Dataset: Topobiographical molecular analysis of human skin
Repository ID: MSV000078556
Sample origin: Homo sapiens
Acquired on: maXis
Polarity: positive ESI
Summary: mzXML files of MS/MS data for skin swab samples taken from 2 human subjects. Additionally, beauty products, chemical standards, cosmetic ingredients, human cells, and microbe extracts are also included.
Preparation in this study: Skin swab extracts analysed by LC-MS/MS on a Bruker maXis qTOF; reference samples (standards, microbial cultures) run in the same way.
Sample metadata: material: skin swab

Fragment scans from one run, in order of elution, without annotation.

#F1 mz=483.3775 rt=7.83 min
MZ = { 113.0876,133.0883,134.0853,141.1109,155.1044,171.1038,189.1126,190.1267,193.1618,193.8227,195.1215,201.9864,227.1266,239.1522,239.2395,239.8341,240.1539,285.2786,291.0972,299.0749,302.2119,342.1977,383.3167,384.3165,435.3610,443.2678,443.3181,463.2764,463.3911,480.2268,480.3417,480.3925,481.2571,481.2910,481.3657,481.8494 };
ab = { 8.4,8.1,7.4,8.8,8.1,21.8,25.7,9.9,7.0,7.0,20.1,8.4,27.5,24.3,13.7,7.0,10.9,8.1,7.7,7.0,7.4,9.5,20.4,13.4,27.8,10.2,7.0,10.9,10.9,7.0,15.5,9.5,8.8,9.9,100.0,7.0 };

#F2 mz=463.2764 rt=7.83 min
MZ = { 97.9973,109.1021,117.0951,123.1192,173.1522,175.1461,180.1077,182.1680,185.1379,187.1020,187.1497,202.1672,239.1510,247.1804,288.2379,336.1739,342.1830,361.3339,362.3278,383.2646,383.3144,384.3182,385.3140,421.3544,425.3272,426.3477,445.3800,461.3160,461.3640,461.4041,463.2702 };
ab = { 3.1,3.6,3.6,3.0,11.0,3.6,3.0,3.6,3.7,3.1,3.3,3.1,3.4,3.7,3.0,5.7,3.0,2.2,3.1,3.9,100.0,21.7,3.9,2.3,5.3,2.3,3.0,2.5,4.2,2.0,7.5 };

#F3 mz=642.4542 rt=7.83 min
MZ = { 109.1021,133.0846,175.0975,241.2185,243.1864,297.2772,308.1823,310.6688,311.1105,311.2939,312.2961,313.2935,351.3011,361.2339,383.3542,479.2564,484.3708,491.2340,505.8069,523.2680,537.2309,564.3802,619.3795,625.4406,627.4578,633.9349,634.4310,634.9255,637.4005,638.9675,640.5515,640.7550 };
ab = { 7.8,13.2,12.5,7.4,7.4,7.8,6.8,8.1,7.4,100.0,28.4,8.4,6.8,7.4,6.8,7.4,8.1,7.8,6.8,7.1,7.4,7.1,8.1,7.4,7.4,7.8,9.1,14.2,7.1,7.8,6.8,9.1 };

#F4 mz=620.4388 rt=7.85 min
MZ = { 99.0472,107.0725,116.0862,131.0727,133.0857,169.0862,177.1149,291.2059,295.2285,310.2101,311.2954,312.2968,340.1158,345.2314,349.1842,350.2624,383.3181,391.1859,479.2435,485.2466,507.2882,556.2531,611.9160,611.9852,612.4138,612.9266,614.4003,614.9022,617.4281,618.3331,620.4308 };
ab = { 3.5,3.5,3.9,5.6,9.6,3.6,5.1,3.8,3.5,3.6,100.0,20.4,3.6,3.8,3.3,3.5,3.8,6.2,3.6,3.8,5.6,3.5,4.4,5.9,14.9,4.8,5.6,3.3,4.5,4.2,92.8 };

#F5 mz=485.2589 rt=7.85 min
MZ = { 109.1043,119.0937,123.1170,125.0966,135.0840,141.1138,142.9344,154.1355,172.1062,177.1028,185.8764,190.1317,195.1223,197.1111,199.1231,227.1271,235.9766,295.0864,328.2859,341.3048,445.3760,450.5011,451.3581,465.5073,482.3683,483.2298,483.3684,483.4439 };
ab = { 15.4,16.1,21.5,16.1,16.9,15.4,16.1,14.6,23.1,15.4,16.9,14.6,27.7,14.6,14.6,26.9,16.9,14.6,16.1,16.1,15.4,16.9,10.8,14.6,69.2,16.1,100.0,27.7 };

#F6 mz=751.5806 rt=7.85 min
MZ = { 97.1039,109.1043,115.1140,117.0928,127.1490,173.1547,174.1566,175.1312,193.1426,225.1178,227.2029,231.1953,233.1759,235.1893,242.2170,251.1882,293.1906,295.2401,331.7386,365.1395,429.2838,445.3184,458.3033,485.2599,601.3199,732.2798,743.0621,743.5668,744.0644,749.1544,749.5368,751.5734 };
ab = { 4.8,4.8,18.1,11.2,4.6,22.2,5.0,10.6,5.2,4.8,5.0,6.9,10.2,5.6,5.0,4.8,4.8,4.8,4.6,6.0,9.1,4.6,5.0,5.4,5.0,4.6,10.6,8.3,4.8,6.7,72.6,100.0 };

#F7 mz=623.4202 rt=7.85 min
MZ = { 121.1134,133.0863,161.1216,173.0822,175.0950,178.1175,245.1343,285.1546,287.1017,311.2942,312.2956,313.3043,347.1698,389.2430,419.2048,480.2930,485.2567,492.8572,567.2890,611.9181,612.4224,614.3868,615.3933,615.9163,620.1273,620.2528,620.3748,620.4307,620.9319,621.3618,621.4347,621.6531 };
ab = { 5.9,8.4,6.1,6.4,5.6,6.1,5.9,6.6,6.6,100.0,29.7,13.3,9.5,6.1,5.6,6.4,6.4,6.4,5.9,9.7,9.5,7.2,12.8,5.6,5.6,6.4,5.6,63.7,69.6,7.4,33.5,6.1 };

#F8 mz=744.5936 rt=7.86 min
MZ = { 115.1100,117.0933,133.0844,134.0899,173.1539,174.1578,175.1328,177.1129,183.2161,185.1345,214.1546,221.1386,229.1580,231.1953,233.1788,272.1986,283.2475,289.2307,309.1892,313.3122,327.7579,330.2376,347.2772,357.3344,377.7463,397.2423,405.3167,441.2624,459.2742,463.3643,503.2991,639.5025,727.5583,728.5570,729.5679,744.5840 };
ab = { 2.2,3.3,2.3,2.2,8.1,2.5,2.2,2.4,1.5,2.1,5.3,2.0,1.5,3.3,2.4,1.6,1.6,2.8,1.4,2.4,1.9,2.0,1.8,1.9,1.6,1.5,1.6,1.6,1.8,1.7,2.9,1.4,9.8,3.7,1.5,100.0 };

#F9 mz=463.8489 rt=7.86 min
MZ = { 115.1125,117.0910,173.1538,174.1508,189.1652,214.1547,223.0667,231.1948,243.1776,261.2018,272.1974,298.7377,301.2168,347.2798,383.3122,384.3183,427.3102,452.8505,453.3500,453.8581,455.3296,455.8266,456.3398,461.3586,461.8543,463.8429 };
ab = { 24.9,18.4,53.4,7.3,7.3,22.5,8.3,13.6,26.5,6.5,15.8,6.7,14.8,10.7,100.0,24.5,6.7,16.2,21.9,8.7,70.2,34.2,7.5,6.5,6.9,61.9 };

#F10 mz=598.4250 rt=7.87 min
MZ = { 89.0574,111.0445,125.1349,133.0862,136.1305,137.0622,156.0816,193.1425,207.0644,221.1336,311.2229,311.2947,312.2999,313.3071,362.2173,375.1993,431.1711,481.2592,545.8799,568.0042,589.9064,590.4057,590.9073,591.3992,592.3831,592.8806,593.3788,596.4515,598.4183 };
ab = { 2.9,3.3,5.7,10.8,3.2,6.2,3.0,3.2,3.2,3.0,3.0,100.0,15.5,5.8,3.3,5.1,3.0,4.4,3.9,3.6,18.6,10.9,6.5,3.3,5.1,5.3,5.1,3.7,87.0 };

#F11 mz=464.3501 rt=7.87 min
MZ = { 100.1245,112.9947,115.1107,116.1184,117.0917,173.1550,175.1345,177.1439,185.1330,195.1454,214.1545,215.1611,223.0642,231.1954,233.1749,234.2055,243.1691,249.2133,251.1895,273.2064,289.2347,290.2364,347.2819,371.2415,383.0936,383.1948,383.3134,384.3157,385.3236,427.3151,429.2756,430.0943,455.3287 };
ab = { 4.3,4.2,17.6,4.0,6.8,35.2,9.6,4.5,16.3,4.2,15.9,5.3,4.9,9.6,6.8,3.8,7.0,4.0,5.1,4.7,5.7,9.1,6.2,5.9,4.0,4.5,100.0,25.3,8.1,7.2,7.0,4.0,4.7 };

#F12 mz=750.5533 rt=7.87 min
MZ = { 115.1116,117.0921,133.1018,173.1532,174.1582,175.1309,214.1532,231.1951,241.1974,243.1805,250.1987,269.7170,270.2176,271.2219,272.2035,289.2394,298.7394,327.7614,330.2295,331.2065,337.1013,347.2793,405.3172,441.3154,463.3625,662.5963,729.5681,730.5642,744.0513,746.5910,747.5949,748.5892 };
ab = { 40.5,36.4,17.5,100.0,18.2,35.0,35.7,76.2,34.2,33.5,20.3,30.7,32.9,21.7,21.0,44.7,28.0,42.6,18.2,18.2,29.4,26.6,22.4,25.9,27.3,17.5,32.2,25.2,18.9,63.6,58.0,31.5 };

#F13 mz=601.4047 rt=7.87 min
MZ = { 109.1022,125.0615,135.0470,138.0649,142.1122,155.0699,176.1014,247.2430,267.2843,268.2798,311.2947,312.2986,313.3030,337.1053,380.7274,411.7202,424.3454,556.2672,564.8954,589.6955,589.9027,590.4050,590.9029,592.3151,592.3792,593.3830,598.4193,598.9176,599.4236,601.3969 };
ab = { 8.7,4.5,5.6,5.4,4.9,4.3,4.9,4.3,4.5,4.3,100.0,34.4,8.0,4.5,4.7,4.5,4.5,4.3,4.7,4.7,9.3,15.5,10.1,5.4,6.4,7.0,43.1,59.4,15.9,46.8 };

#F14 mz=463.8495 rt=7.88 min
MZ = { 115.1128,133.0873,173.1545,174.1597,214.1555,231.1954,233.1768,243.1767,249.2069,269.7182,270.2188,272.1982,272.6985,301.7235,309.2303,383.3136,384.3174,385.3222,388.2792,421.3567,425.3829,452.8489,453.3516,453.8502,455.3269,455.8293,456.3305,461.3663 };
ab = { 24.1,9.5,69.1,9.3,53.3,15.3,8.5,20.6,8.3,12.1,8.8,21.6,9.3,8.3,8.8,86.9,24.4,8.5,11.3,9.5,14.8,26.4,10.3,13.3,100.0,41.5,11.1,10.1 };

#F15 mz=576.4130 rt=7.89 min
MZ = { 109.1000,111.0440,112.0477,133.0868,150.0896,173.0830,177.1120,235.0581,235.1800,286.9534,309.2774,311.2947,312.2987,313.2966,337.0951,417.2434,434.7617,435.2162,479.2476,554.3882,567.8893,568.3862,568.8925,569.4009,570.3602,570.8641,571.3751,573.3664,576.4047 };
ab = { 3.0,4.7,2.6,7.5,2.7,3.2,3.8,2.6,3.1,2.6,3.7,74.8,17.9,3.8,3.9,2.7,2.6,7.7,4.6,2.6,27.3,7.1,4.9,5.4,5.3,6.5,4.3,3.4,100.0 };

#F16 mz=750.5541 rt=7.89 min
MZ = { 101.0980,115.1115,117.0929,173.1527,174.1570,175.1325,185.1361,191.1445,214.1540,231.1964,233.1757,241.2049,243.1748,262.1894,272.1951,272.6984,289.2379,298.7396,301.2169,307.7427,327.7614,336.7677,385.8044,501.8486,545.3555,622.4064,679.4684,743.0602,743.5535,744.5591,746.0282,746.5876,747.4753,747.5892 };
ab = { 19.3,57.0,21.5,100.0,21.5,37.8,22.2,23.7,51.1,53.3,22.2,30.4,34.8,20.7,23.0,27.4,32.6,65.2,37.8,19.3,25.9,21.5,21.5,20.0,24.4,22.2,19.3,38.5,24.4,28.9,24.4,60.7,25.9,40.0 };

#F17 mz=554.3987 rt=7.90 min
MZ = { 99.0456,109.1034,133.0858,308.1823,311.2947,312.2985,313.2959,359.7108,372.1047,428.1254,472.3674,527.9963,529.0231,533.5873,537.0004,545.8768,546.3779,546.8810,547.0398,547.3801,548.3567,548.8539,549.3585,551.2748,551.3932,552.4239,554.3915 };
ab = { 2.7,3.8,4.7,2.7,91.2,22.9,4.5,2.7,3.3,2.8,2.9,2.8,2.8,3.0,3.3,42.5,32.6,10.1,2.9,5.9,19.3,13.3,8.7,2.8,4.5,4.8,100.0 };

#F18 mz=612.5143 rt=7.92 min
MZ = { 113.1320,117.0921,133.0863,134.0907,141.1066,161.1146,177.1104,202.0400,205.1035,221.1380,222.1443,265.1618,269.2819,309.1896,310.1888,311.2987,313.3105,327.1986,353.2180,357.3355,371.2260,372.2303,401.2661,439.3459,441.3694,489.4244,507.4256,551.4506,584.3745,595.4758,596.4852,597.4827,598.4800,602.3876,602.9977,609.3758 };
ab = { 4.1,6.6,14.0,4.3,3.7,3.9,14.2,4.1,4.1,15.5,6.2,6.6,6.6,7.6,3.9,8.1,12.0,8.5,11.2,17.4,17.6,7.0,4.1,3.9,3.9,4.1,11.6,4.1,4.5,100.0,34.3,13.4,3.9,3.9,3.9,4.5 };

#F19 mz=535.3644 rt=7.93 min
MZ = { 99.0451,107.0826,109.1021,133.0877,134.0944,163.1441,199.1341,199.1650,235.1616,285.1308,304.1400,309.2896,311.2954,312.2996,313.2983,523.8633,524.3707,524.8682,525.3600,525.8802,526.3412,526.8475,527.3425,532.3281,532.3781,532.8761,533.3448,533.3868,533.4357,535.3585 };
ab = { 3.9,4.4,3.9,4.2,4.0,4.0,4.9,3.9,4.0,4.2,4.6,4.4,100.0,24.8,5.6,19.9,17.9,6.4,5.2,6.4,25.3,9.3,7.8,4.4,25.5,37.4,6.2,7.6,7.8,49.9 };

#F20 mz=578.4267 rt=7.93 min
MZ = { 95.0848,110.1053,129.0547,130.0482,133.0856,198.1618,267.1606,269.1791,295.6875,311.2938,312.2988,313.2971,365.1422,379.7463,389.2448,444.7968,537.3643,545.3298,564.5028,569.3529,569.9044,570.2024,570.4091,570.9094,572.4379,572.8375,572.8994,575.3861,576.4049,578.4205 };
ab = { 5.5,4.4,4.6,5.1,8.6,6.8,5.7,5.1,4.8,100.0,38.0,6.8,4.8,4.8,5.3,4.6,4.4,5.7,4.4,4.6,32.5,5.1,20.2,15.2,4.8,4.8,8.3,4.6,8.1,95.2 };

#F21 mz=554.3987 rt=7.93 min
MZ = { 161.1315,162.0995,189.0775,205.2032,223.1454,226.0414,239.1325,243.1275,259.1207,273.1864,284.9966,291.1921,311.2967,312.3008,328.2172,347.1695,414.7590,426.8001,450.8341,451.2986,471.3632,473.3672,523.8592,535.4290,539.9622,540.5074,545.8810,546.3719,547.1420,547.8993,548.3541,548.3883,550.1317,550.3602,551.3846,554.3954 };
ab = { 18.6,8.9,9.7,9.7,9.3,8.1,8.5,8.1,8.5,8.9,9.3,10.6,100.0,23.7,8.1,9.7,8.1,9.3,9.3,9.7,8.1,8.1,8.9,8.9,10.2,9.3,14.8,8.5,8.9,13.6,16.1,8.1,8.1,8.1,8.1,21.2 };

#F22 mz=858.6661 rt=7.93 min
MZ = { 109.0647,175.0949,175.1159,195.1258,201.1564,203.1323,257.1116,277.1373,277.2929,322.9581,353.2115,365.1249,381.3286,383.3385,403.3477,413.2986,428.3640,429.3274,485.2987,492.4199,498.2029,515.4265,529.3614,543.2380,689.4907,841.6318,842.5563,842.6304,856.5020 };
ab = { 33.3,35.1,36.9,35.1,38.6,36.9,33.3,36.9,33.3,36.9,36.9,33.3,40.3,33.3,36.9,33.3,36.9,33.3,59.7,35.1,33.3,33.3,33.3,33.3,26.3,100.0,33.3,66.7,33.3 };

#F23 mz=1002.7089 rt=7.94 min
MZ = { 155.0672,175.0949,287.1419,311.2950,312.2986,313.3018,530.2821,531.2900,985.6621,986.6693,988.6771 };
ab = { 2.6,2.0,2.5,100.0,25.5,4.0,2.1,2.3,10.2,3.2,2.1 };

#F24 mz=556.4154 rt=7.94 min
MZ = { 95.0867,102.0674,111.0796,115.1114,169.1455,177.1166,183.1003,229.0374,279.8712,296.1869,311.2944,312.2998,313.3030,327.2869,350.1988,383.3229,397.2697,429.8383,438.8168,490.7888,499.3243,513.3254,515.3845,541.1686,547.8928,548.3934,548.8889,550.3716,550.8723,551.8677 };
ab = { 3.3,3.6,5.3,3.6,3.6,8.3,3.6,3.6,4.0,3.6,100.0,19.8,5.3,4.3,4.0,3.5,4.6,3.3,3.3,3.3,3.8,4.0,3.3,4.0,22.9,13.2,6.1,8.1,5.3,5.4 };

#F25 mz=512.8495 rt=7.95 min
MZ = { 133.0829,141.1160,151.1143,186.0850,211.0946,215.1288,234.0745,255.2247,285.1610,311.2950,312.2980,313.3080,381.2755,382.2221,382.2818,459.2482,470.3532,501.8500,502.3483,502.4988,502.8470,503.3696,503.8724,504.3263,504.8253,505.3310,505.8412,510.3103,510.3621,510.8669 };
ab = { 11.9,7.6,9.7,9.7,7.6,9.4,9.4,7.9,9.7,100.0,25.6,15.5,22.7,7.9,10.8,9.7,7.9,30.0,26.3,7.9,14.8,9.4,8.3,44.4,43.7,14.1,10.8,8.7,17.7,19.1 };

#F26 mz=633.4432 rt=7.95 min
MZ = { 116.0797,131.0863,141.0924,141.1136,166.9651,183.0976,190.1315,193.0982,207.0185,219.1423,226.2148,232.1348,233.1687,255.1548,273.1963,309.1427,309.2861,347.2213,364.3466,424.7505,554.4523,573.3039,630.4423,631.2712,631.3612,631.4727 };
ab = { 34.3,28.4,32.8,53.7,29.9,32.8,37.3,28.4,31.3,28.4,31.3,28.4,20.9,28.4,35.8,29.9,38.8,32.8,28.4,28.4,29.9,34.3,34.3,29.9,29.9,100.0 };

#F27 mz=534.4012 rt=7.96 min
MZ = { 99.0827,108.0849,133.0888,149.1388,157.0991,164.1055,177.1149,206.1385,241.1448,291.2329,311.2935,312.2973,317.6956,362.7735,368.2888,385.2952,407.3225,410.0435,515.3079,517.4087,525.6812,525.8809,526.3783,526.8380,528.3525,528.8535,531.3611,531.4167,532.2796,532.3840,532.4185,532.8898,534.3954 };
ab = { 4.0,5.0,6.7,4.6,4.4,4.2,5.0,4.8,7.5,4.8,100.0,20.3,4.4,4.4,4.2,5.0,5.2,4.2,4.8,5.6,4.2,43.9,20.9,4.4,29.2,9.0,11.1,6.0,4.6,10.2,5.0,4.6,82.3 };

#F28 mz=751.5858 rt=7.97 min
MZ = { 101.0956,108.0911,115.1138,116.1152,117.0903,159.1340,173.1539,175.1328,231.1995,233.1760,269.7161,311.2147,356.7862,364.6504,365.1370,389.7686,425.3286,641.3871,743.0651,743.5554,745.0704,746.5602,749.4033,749.4706 };
ab = { 36.0,27.0,80.2,39.6,100.0,31.5,99.1,50.5,50.5,28.8,35.1,23.4,42.3,23.4,59.5,23.4,24.3,26.1,46.8,47.7,29.7,30.6,23.4,31.5 };

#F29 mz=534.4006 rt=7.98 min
MZ = { 133.0875,146.0544,157.1268,177.1148,196.0879,206.1469,221.1423,236.1719,259.1559,284.9597,300.1761,311.2955,312.2980,321.0388,366.2541,377.2159,381.8025,428.8208,525.8782,526.3809,526.8762,528.3659,528.8560,529.3586,530.4099,530.9545,531.2764,531.3556,531.4141,532.4188,534.3933 };
ab = { 5.3,3.9,4.7,5.0,3.7,4.3,3.9,3.7,6.3,3.9,3.9,100.0,20.3,4.0,4.7,4.0,3.7,4.2,25.2,17.4,8.2,9.0,5.5,7.4,3.7,4.2,4.7,4.3,40.4,12.4,56.0 };

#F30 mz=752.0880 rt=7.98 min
MZ = { 102.0694,109.1021,115.1132,116.1173,117.0891,135.1024,173.1535,174.1360,216.1243,231.1972,233.1779,311.2121,365.1377,369.2603,371.2415,387.2722,429.2829,465.3337,717.5109,732.8819,743.0564,743.5637,744.5556,749.4845 };
ab = { 20.3,25.9,72.7,17.5,31.5,18.9,100.0,17.5,17.5,48.9,30.8,18.2,21.7,17.5,19.6,21.7,19.6,22.4,19.6,17.5,36.4,24.5,17.5,24.5 };
